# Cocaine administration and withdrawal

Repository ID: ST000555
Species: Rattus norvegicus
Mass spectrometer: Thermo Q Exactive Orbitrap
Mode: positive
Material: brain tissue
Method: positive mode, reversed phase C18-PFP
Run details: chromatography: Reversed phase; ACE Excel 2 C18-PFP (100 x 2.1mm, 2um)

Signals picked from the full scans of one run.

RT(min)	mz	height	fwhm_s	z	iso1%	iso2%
6.28	252.1	3.3e4	14	-	-	-
6.28	322.7	3.2e4	5	-	-	-
6.28	307.8	3.1e4	5	-	-	-
6.28	221.1	3.0e4	14	-	-	-
6.28	302.9	2.9e4	7	-	-	-
6.28	306.9	2.8e4	10	-	-	-
6.29	132.2	8.8e4	10	-	-	-
6.29	295.8	7.3e4	4	-	-	-
6.29	297.9	3.6e4	7	-	-	-
6.29	218.2	3.6e4	22	-	-	-
6.29	280.0	3.2e4	13	-	-	-
6.30	299.8	4.3e4	5	-	-	-
6.30	293.8	3.8e4	7	-	-	-
6.30	296.8	3.3e4	7	-	-	-
6.30	225.0	3.1e4	12	-	-	-
6.30	246.0	2.9e4	9	-	-	-
6.30	200.1	6.3e4	20	-	-	-
6.30	279.0	4.1e4	18	-	-	-
6.30	286.0	3.6e4	11	-	-	-
6.30	281.0	3.5e4	13	-	-	-
6.31	198.1	1.2e5	16	-	-	-
6.31	295.0	9.3e4	5	-	-	-
6.31	292.9	3.1e4	7	-	-	-
6.31	227.0	2.7e4	24	-	-	-
6.32	95.5	8.9e4	4	-	-	-
6.32	211.9	6.0e4	5	-	-	-
6.32	224.0	5.9e4	16	-	-	-
6.32	123.2	4.4e4	11	-	-	-
6.32	128.2	3.2e4	11	-	-	-
6.32	235.1	2.9e4	32	-	-	-
6.32	239.1	2.9e4	24	-	-	-
6.32	311.7	2.8e4	13	-	-	-
6.33	223.1	4.3e4	41	-	-	-
6.33	308.9	3.8e4	5	-	-	-
6.33	309.8	3.2e4	10	-	-	-
6.33	259.9	3.2e4	14	-	-	-
6.37	193.2	4.9e4	16	-	-	-
6.38	210.9	6.0e4	26	-	-	-
6.40	211.7	2.6e4	3	-	-	-
6.57	95.3	2.7e4	10	-	-	-
